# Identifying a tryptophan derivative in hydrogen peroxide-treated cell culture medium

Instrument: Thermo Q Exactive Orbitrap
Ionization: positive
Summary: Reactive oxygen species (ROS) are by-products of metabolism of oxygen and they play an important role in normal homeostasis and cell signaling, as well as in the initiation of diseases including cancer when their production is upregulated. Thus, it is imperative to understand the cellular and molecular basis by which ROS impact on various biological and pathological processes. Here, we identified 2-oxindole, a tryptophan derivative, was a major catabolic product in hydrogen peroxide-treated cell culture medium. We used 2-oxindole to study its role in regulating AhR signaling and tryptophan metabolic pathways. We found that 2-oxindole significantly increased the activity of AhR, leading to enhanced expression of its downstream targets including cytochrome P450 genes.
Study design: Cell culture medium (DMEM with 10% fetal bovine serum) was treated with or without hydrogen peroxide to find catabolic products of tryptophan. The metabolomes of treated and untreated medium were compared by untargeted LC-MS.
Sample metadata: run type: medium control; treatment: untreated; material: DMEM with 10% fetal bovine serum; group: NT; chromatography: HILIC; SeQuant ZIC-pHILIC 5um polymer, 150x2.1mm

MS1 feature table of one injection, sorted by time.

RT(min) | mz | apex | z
7.42 | 415.2040 | 2.9e4 | -
7.42 | 235.0494 | 2.9e4 | -
7.42 | 94.0455 | 2.8e4 | -
7.42 | 386.0970 | 2.7e4 | -
7.44 | 132.0186 | 2.1e5 | -
7.44 | 133.1261 | 1.3e5 | -
7.44 | 86.1403 | 7.3e4 | -
7.44 | 262.1404 | 6.3e4 | -
7.44 | 139.2079 | 5.6e4 | -
7.44 | 86.0532 | 5.6e4 | -
7.44 | 175.0102 | 5.1e4 | -
7.44 | 284.1222 | 3.0e4 | -
7.44 | 177.0622 | 3.0e4 | -
7.46 | 132.1841 | 2.8e5 | -
7.46 | 156.0764 | 1.1e5 | -
7.46 | 128.0716 | 8.5e4 | -
7.46 | 131.0738 | 8.1e4 | -
7.46 | 318.1237 | 6.2e4 | -
7.46 | 174.1271 | 4.2e4 | -
7.46 | 121.0721 | 3.5e4 | -
7.46 | 211.9255 | 3.2e4 | -
7.46 | 217.0957 | 3.1e4 | -
7.48 | 127.0744 | 1.2e5 | -
7.48 | 312.1098 | 5.1e4 | -
7.48 | 259.1028 | 3.0e4 | -
7.48 | 214.1013 | 2.8e4 | -
7.48 | 166.0969 | 2.6e4 | -
7.51 | 102.0665 | 7.5e4 | -
7.51 | 126.0774 | 7.4e4 | -
7.51 | 191.0786 | 5.8e4 | -
7.51 | 171.0758 | 4.3e4 | -
7.51 | 226.1792 | 3.0e4 | -
7.53 | 204.0694 | 3.1e4 | -
7.55 | 332.0952 | 6.4e4 | -
7.55 | 167.0923 | 5.7e4 | -
7.55 | 153.0283 | 4.7e4 | -
7.55 | 219.0756 | 3.5e4 | -
7.55 | 129.1045 | 3.0e4 | -
7.55 | 194.0547 | 2.8e4 | -
7.55 | 135.0662 | 2.6e4 | -
7.57 | 172.0729 | 2.9e5 | 1
7.57 | 237.0860 | 2.3e5 | 1
7.57 | 162.0756 | 2.2e5 | -
7.57 | 292.0716 | 1.8e5 | -
7.57 | 136.0634 | 1.2e5 | -
7.57 | 138.0131 | 9.1e4 | -
7.57 | 373.1472 | 4.1e4 | -
7.57 | 259.9875 | 4.0e4 | -
7.57 | 142.0859 | 3.0e4 | -
7.57 | 163.0347 | 2.7e4 | -
7.57 | 141.0655 | 2.7e4 | -
7.59 | 76.0763 | 4.7e4 | -
7.59 | 175.0708 | 3.9e4 | -
7.59 | 261.0856 | 2.8e4 | -
7.59 | 159.0273 | 2.7e4 | -
7.62 | 117.0677 | 8.0e4 | -
7.62 | 377.0432 | 5.3e4 | -
7.62 | 373.0605 | 3.8e4 | -
7.64 | 86.1114 | 3.2e5 | -
7.64 | 560.1458 | 1.2e5 | -
7.64 | 561.1427 | 8.4e4 | -
7.64 | 84.0449 | 7.0e4 | -
7.64 | 559.1494 | 5.7e4 | -
7.64 | 148.9929 | 3.7e4 | -
7.64 | 372.1500 | 3.1e4 | -
7.66 | 86.0826 | 3.5e5 | -
7.66 | 293.0629 | 2.8e5 | 1
7.66 | 204.0552 | 9.3e4 | -
7.66 | 145.0491 | 6.1e4 | -
7.66 | 160.0241 | 4.0e4 | -
7.66 | 192.9437 | 3.7e4 | -
7.66 | 374.0576 | 3.4e4 | -
7.66 | 89.0553 | 2.9e4 | -
7.66 | 225.0288 | 2.8e4 | -
7.66 | 186.1845 | 2.7e4 | -
7.68 | 401.1784 | 3.3e5 | 1
7.68 | 190.0833 | 3.2e5 | -
7.68 | 400.1814 | 2.9e5 | -
7.68 | 107.9671 | 2.3e5 | -
7.68 | 112.0508 | 1.7e5 | -
7.68 | 138.0716 | 1.1e5 | -
7.68 | 137.0742 | 8.8e4 | -
7.68 | 333.0922 | 6.8e4 | -
7.68 | 145.1332 | 5.3e4 | -
7.68 | 407.1985 | 4.7e4 | -
7.68 | 376.0463 | 3.9e4 | -
7.68 | 110.0351 | 3.8e4 | -
7.68 | 270.1642 | 2.8e4 | -
7.68 | 404.0310 | 2.8e4 | -
7.68 | 185.0545 | 2.8e4 | -
7.70 | 139.0886 | 2.7e5 | -
7.70 | 106.0866 | 2.4e5 | -
7.70 | 139.1477 | 2.4e5 | -
7.70 | 133.0705 | 1.9e5 | -
7.70 | 212.0375 | 1.9e5 | -
7.70 | 133.1259 | 1.8e5 | -
7.70 | 212.1493 | 1.6e5 | -
7.70 | 92.1263 | 1.1e5 | -
7.70 | 113.0478 | 9.1e4 | -
7.70 | 402.1748 | 9.0e4 | -
7.70 | 408.1956 | 5.3e4 | -
7.70 | 174.1272 | 4.7e4 | -
7.70 | 130.9668 | 4.2e4 | -
7.70 | 310.0379 | 3.7e4 | -
7.70 | 319.0952 | 2.9e4 | -
7.70 | 552.2635 | 2.8e4 | -
7.72 | 200.0480 | 2.0e5 | -
7.72 | 134.1080 | 1.6e5 | -
7.72 | 301.1496 | 8.3e4 | -
7.72 | 140.1249 | 5.7e4 | -
7.72 | 97.0652 | 3.5e4 | -
7.72 | 461.6188 | 3.2e4 | -
7.74 | 210.0784 | 1.5e5 | -
7.74 | 265.0631 | 1.2e5 | 1
7.74 | 319.0534 | 6.5e4 | -
7.74 | 321.1774 | 4.1e4 | -
7.74 | 628.3292 | 3.8e4 | -
7.74 | 129.0659 | 3.1e4 | -
7.74 | 186.9389 | 3.1e4 | -
7.74 | 88.3571 | 2.7e4 | -
7.74 | 226.1961 | 2.6e4 | -
7.77 | 91.1137 | 2.2e5 | -
7.77 | 173.1278 | 1.9e5 | -
7.77 | 262.1275 | 5.8e4 | -
7.77 | 285.1773 | 5.5e4 | -
7.77 | 261.0425 | 4.2e4 | -
7.77 | 173.0569 | 3.6e4 | -
7.77 | 131.6852 | 3.5e4 | -
7.77 | 279.2569 | 2.8e4 | -
7.79 | 154.0834 | 1.1e5 | -
7.79 | 74.0872 | 8.6e4 | -
7.79 | 118.1094 | 8.4e4 | -
7.79 | 263.1955 | 6.3e4 | -
7.79 | 82.0657 | 5.9e4 | -
7.79 | 432.2364 | 4.0e4 | -
7.79 | 628.3198 | 3.6e4 | -
7.79 | 221.0337 | 3.4e4 | -
7.79 | 132.5200 | 3.1e4 | -
7.79 | 191.0867 | 2.8e4 | -
7.79 | 326.1909 | 2.8e4 | -
7.79 | 240.1415 | 2.8e4 | -
7.79 | 344.1857 | 2.7e4 | -
7.81 | 80.0500 | 1.3e5 | -
7.81 | 115.0756 | 6.8e4 | -
7.81 | 135.1166 | 3.8e4 | -
7.81 | 137.0821 | 3.6e4 | -
7.81 | 461.6250 | 3.3e4 | -
7.81 | 212.0656 | 3.1e4 | -
7.83 | 139.0892 | 2.7e5 | -
7.83 | 91.1074 | 2.4e5 | -
7.83 | 133.0714 | 2.1e5 | -
7.83 | 92.0949 | 1.3e5 | -
7.83 | 202.0833 | 9.1e4 | -
7.83 | 141.1231 | 6.9e4 | -
7.83 | 416.2591 | 6.2e4 | -
7.83 | 132.2850 | 3.9e4 | -
7.83 | 235.0495 | 2.8e4 | -
7.83 | 340.0547 | 2.8e4 | -
7.83 | 117.1025 | 2.6e4 | -
7.85 | 280.1381 | 2.6e5 | 1
7.85 | 176.0652 | 2.0e5 | -
7.85 | 106.0500 | 2.0e5 | -
7.85 | 343.1885 | 1.6e5 | 1
7.85 | 132.0465 | 1.0e5 | -
7.85 | 302.1200 | 7.1e4 | -
7.85 | 236.1235 | 5.7e4 | -
7.85 | 342.1689 | 4.3e4 | -
7.85 | 467.1873 | 4.3e4 | -
7.85 | 131.6819 | 4.1e4 | -
7.85 | 184.0632 | 3.3e4 | -
7.85 | 136.0867 | 3.3e4 | -
7.85 | 74.0855 | 2.9e4 | -
7.88 | 301.0920 | 2.8e5 | 1
7.88 | 73.0766 | 2.7e5 | -
7.88 | 203.2224 | 2.6e5 | -
7.88 | 101.0714 | 8.7e4 | -
7.88 | 118.1099 | 8.6e4 | -
7.88 | 205.0814 | 8.4e4 | -
7.88 | 213.0936 | 4.8e4 | -
7.88 | 336.1752 | 4.4e4 | -
7.88 | 293.1275 | 3.7e4 | -
7.88 | 183.0824 | 3.6e4 | -
7.88 | 145.0133 | 3.6e4 | -
7.88 | 131.9955 | 3.5e4 | -
7.88 | 904.7774 | 3.5e4 | -
7.88 | 228.0600 | 3.3e4 | -
7.88 | 87.0558 | 3.1e4 | -
7.88 | 74.1086 | 3.0e4 | -
7.88 | 197.1643 | 2.8e4 | -
7.90 | 127.0727 | 1.1e5 | -
7.90 | 227.0631 | 7.7e4 | -
7.90 | 261.1435 | 4.3e4 | -
7.90 | 130.0865 | 4.2e4 | -
7.90 | 145.0140 | 3.6e4 | -
7.90 | 170.0420 | 3.4e4 | -
7.92 | 86.1110 | 1.8e5 | -
7.94 | 212.0386 | 1.7e5 | -
7.94 | 121.0398 | 4.5e4 | -
7.94 | 88.0398 | 4.1e4 | -
7.94 | 286.1519 | 3.8e4 | -
7.94 | 212.2622 | 3.6e4 | -
7.94 | 126.0775 | 2.9e4 | -
7.97 | 149.0574 | 1.0e5 | -
7.97 | 172.0398 | 5.8e4 | -
7.97 | 192.0236 | 5.6e4 | -
7.97 | 134.0309 | 3.2e4 | -
7.97 | 166.1071 | 3.1e4 | -
8.00 | 132.0751 | 1.6e5 | -
8.00 | 212.1514 | 1.6e5 | -
8.00 | 87.0269 | 1.2e5 | -
8.00 | 138.0784 | 8.3e4 | -
8.00 | 107.0472 | 6.2e4 | -
8.00 | 153.0574 | 6.0e4 | -
8.00 | 178.0535 | 5.9e4 | -
8.00 | 111.0593 | 5.2e4 | -
8.00 | 188.1179 | 4.3e4 | -
8.00 | 144.1017 | 4.0e4 | -
8.00 | 157.0786 | 3.9e4 | -
8.00 | 154.0718 | 3.6e4 | -
8.00 | 156.1424 | 3.5e4 | -
8.00 | 444.4033 | 3.0e4 | -
8.00 | 206.0783 | 2.9e4 | -
8.00 | 135.1167 | 2.8e4 | -
8.00 | 158.0959 | 2.7e4 | -
8.02 | 157.0711 | 2.2e5 | -
8.02 | 140.0441 | 2.2e5 | -
8.02 | 194.0215 | 1.7e5 | -
8.02 | 105.0502 | 7.6e4 | -
8.02 | 108.0603 | 5.6e4 | -
8.02 | 157.0645 | 4.9e4 | -
8.02 | 367.1586 | 4.9e4 | -
8.02 | 157.0972 | 4.0e4 | -
8.02 | 259.0197 | 3.5e4 | -
8.02 | 270.0574 | 3.4e4 | -
8.02 | 161.0914 | 2.9e4 | -
8.02 | 139.0794 | 2.8e4 | -
8.05 | 107.0657 | 2.9e5 | 1
8.05 | 146.0599 | 1.8e5 | 1
8.05 | 205.0431 | 1.0e5 | -
8.05 | 132.0808 | 7.4e4 | -
8.05 | 361.1448 | 7.0e4 | -
8.05 | 188.0231 | 5.9e4 | -
8.05 | 228.0347 | 5.9e4 | -
8.05 | 206.0938 | 4.3e4 | -
8.05 | 88.1210 | 3.8e4 | -
8.05 | 253.0058 | 3.4e4 | -
8.05 | 134.0313 | 3.3e4 | -
8.05 | 88.0309 | 3.0e4 | -
8.05 | 154.0649 | 2.8e4 | -
8.05 | 276.0711 | 2.7e4 | -
8.07 | 200.0354 | 1.6e5 | -
8.07 | 158.0758 | 8.8e4 | -
8.07 | 234.0487 | 4.6e4 | -
8.07 | 272.1246 | 4.3e4 | -
8.10 | 243.0522 | 1.8e5 | 1
8.10 | 249.0601 | 1.4e5 | 1
8.10 | 91.0402 | 1.3e5 | -
8.10 | 159.0914 | 1.1e5 | -
8.10 | 70.0657 | 1.0e5 | -
8.10 | 144.0806 | 9.4e4 | -
8.10 | 152.0582 | 7.8e4 | -
8.10 | 153.0506 | 6.2e4 | -
8.10 | 184.0710 | 5.6e4 | -
8.10 | 409.1858 | 5.2e4 | -
8.10 | 416.1837 | 5.1e4 | -
8.10 | 262.1405 | 4.7e4 | -
8.10 | 133.0605 | 4.3e4 | -
8.10 | 157.0964 | 4.2e4 | -
8.10 | 170.0597 | 3.9e4 | -
8.10 | 157.0782 | 2.7e4 | -
8.10 | 154.0720 | 2.7e4 | -
8.12 | 118.0653 | 9.5e4 | -
8.12 | 232.1171 | 9.4e4 | -
8.12 | 315.1574 | 3.4e4 | -
8.12 | 160.0601 | 3.3e4 | -
8.12 | 240.0277 | 2.8e4 | -
8.14 | 150.0923 | 1.9e5 | -
8.14 | 88.0915 | 9.7e4 | -
8.14 | 205.1510 | 6.6e4 | -
8.14 | 164.9810 | 5.3e4 | -
8.14 | 89.0732 | 2.7e4 | -
8.16 | 164.0914 | 1.2e5 | -
8.18 | 157.0604 | 6.0e4 | -
8.18 | 188.0243 | 3.5e4 | -
8.18 | 147.9835 | 3.1e4 | -
8.23 | 198.1959 | 2.7e5 | 1
8.25 | 191.1020 | 3.3e4 | -
8.25 | 299.1090 | 3.0e4 | -
8.27 | 138.0548 | 2.7e5 | -
8.27 | 260.0522 | 6.3e4 | -
8.27 | 455.1659 | 4.3e4 | -
8.27 | 200.1752 | 4.3e4 | -
8.27 | 168.0653 | 3.3e4 | -
8.27 | 100.0510 | 3.3e4 | -
8.27 | 259.1162 | 2.9e4 | -
8.30 | 186.0757 | 2.2e5 | 1
8.30 | 144.0655 | 6.4e4 | -
8.30 | 96.0449 | 3.3e4 | -
8.30 | 144.9505 | 3.0e4 | -
8.32 | 98.0717 | 1.5e5 | -
8.32 | 73.0767 | 1.3e5 | -
8.32 | 187.1073 | 1.0e5 | -
8.32 | 144.9502 | 3.3e4 | -
8.32 | 145.0969 | 2.8e4 | -
8.35 | 188.1043 | 1.3e5 | 1
8.35 | 98.0605 | 2.9e4 | -
8.37 | 206.1148 | 2.0e5 | 1
8.37 | 221.0914 | 7.8e4 | -
8.37 | 267.0708 | 7.5e4 | -
8.37 | 194.0476 | 7.3e4 | -
8.37 | 189.1013 | 6.9e4 | -
8.37 | 266.0738 | 6.4e4 | -
8.39 | 120.0657 | 5.0e4 | -
8.39 | 261.1200 | 2.9e4 | -
8.41 | 162.9841 | 1.1e5 | -
8.41 | 130.9665 | 7.4e4 | -
8.41 | 278.9022 | 3.6e4 | -
8.41 | 406.1881 | 3.3e4 | -
8.41 | 145.0136 | 3.1e4 | -
8.44 | 237.0862 | 1.5e5 | 1
8.44 | 217.1176 | 7.8e4 | -
8.44 | 257.1235 | 5.1e4 | -
8.44 | 224.1120 | 3.7e4 | -
8.50 | 203.1386 | 1.5e5 | 1
8.50 | 221.1126 | 4.8e4 | -
8.53 | 182.0478 | 8.1e4 | -
8.55 | 141.0508 | 6.6e4 | 1
8.55 | 218.1146 | 5.4e4 | -
8.55 | 137.9838 | 4.3e4 | -
8.57 | 148.0966 | 1.1e5 | -
8.57 | 86.0606 | 1.1e5 | -
8.57 | 120.1021 | 4.8e4 | -
8.57 | 144.9274 | 4.0e4 | -
8.57 | 122.0065 | 3.5e4 | -
8.57 | 391.9595 | 3.3e4 | -
8.60 | 198.1232 | 1.4e5 | 1
8.60 | 396.9150 | 4.1e4 | -
8.60 | 81.0453 | 4.1e4 | -
8.60 | 218.9357 | 3.2e4 | -
8.60 | 229.1539 | 3.1e4 | -
8.62 | 337.1131 | 3.8e4 | -
8.64 | 118.1092 | 8.2e4 | -
8.66 | 118.1096 | 8.9e4 | -
8.71 | 221.0738 | 3.5e4 | -
8.73 | 257.0734 | 1.5e5 | 1
8.73 | 127.1229 | 1.2e5 | -
8.73 | 202.0418 | 6.1e4 | -
8.73 | 130.0862 | 6.1e4 | -
8.73 | 288.2020 | 5.7e4 | -
8.73 | 213.0927 | 3.2e4 | -
8.75 | 84.0813 | 6.0e4 | -
8.75 | 237.0514 | 4.4e4 | -
8.75 | 118.1781 | 4.3e4 | -
8.75 | 273.0473 | 3.5e4 | -
8.75 | 124.0418 | 3.2e4 | -
8.75 | 260.1959 | 3.1e4 | -
8.78 | 72.0927 | 2.0e5 | -
8.78 | 212.0383 | 1.7e5 | 1
8.78 | 336.1193 | 4.8e4 | -
8.78 | 117.7314 | 3.6e4 | -
8.78 | 118.4426 | 3.2e4 | -
8.78 | 339.1751 | 2.7e4 | -
8.80 | 72.0704 | 3.3e5 | -
8.80 | 72.0922 | 2.3e5 | 1
8.80 | 124.0746 | 2.1e5 | -
8.80 | 119.0595 | 4.4e4 | -
8.82 | 119.1125 | 5.5e4 | -
8.82 | 178.1067 | 3.3e4 | -
8.82 | 212.1383 | 2.6e4 | -
8.84 | 124.1247 | 2.6e5 | -
8.84 | 212.1498 | 1.9e5 | -
8.84 | 119.1075 | 4.2e4 | -
8.84 | 356.2167 | 4.1e4 | -
8.84 | 135.0161 | 2.8e4 | -
8.84 | 263.0869 | 2.8e4 | -
8.84 | 146.0813 | 2.7e4 | -
8.84 | 228.1220 | 2.7e4 | -
8.86 | 212.0396 | 1.6e5 | -
8.86 | 140.0677 | 1.3e5 | -
8.86 | 314.1375 | 1.1e5 | 1
8.86 | 329.1728 | 1.0e5 | -
8.86 | 222.1078 | 8.1e4 | -
8.86 | 301.1099 | 7.7e4 | -
8.86 | 125.1063 | 5.4e4 | -
8.86 | 189.0505 | 5.1e4 | -
8.86 | 235.1643 | 5.0e4 | -
8.86 | 390.1899 | 4.8e4 | -
8.86 | 215.0934 | 4.8e4 | -
8.86 | 241.1053 | 4.4e4 | -
8.86 | 257.1460 | 4.2e4 | -
8.86 | 240.1080 | 3.4e4 | -
8.86 | 396.1942 | 3.4e4 | -
8.86 | 211.9258 | 3.1e4 | -
8.86 | 364.1158 | 2.9e4 | -
8.86 | 365.1127 | 2.9e4 | -
8.86 | 279.1119 | 2.9e4 | -
8.86 | 462.2319 | 2.8e4 | -
8.86 | 307.1236 | 2.8e4 | -
8.86 | 301.1459 | 2.8e4 | -
8.86 | 212.2619 | 2.6e4 | -
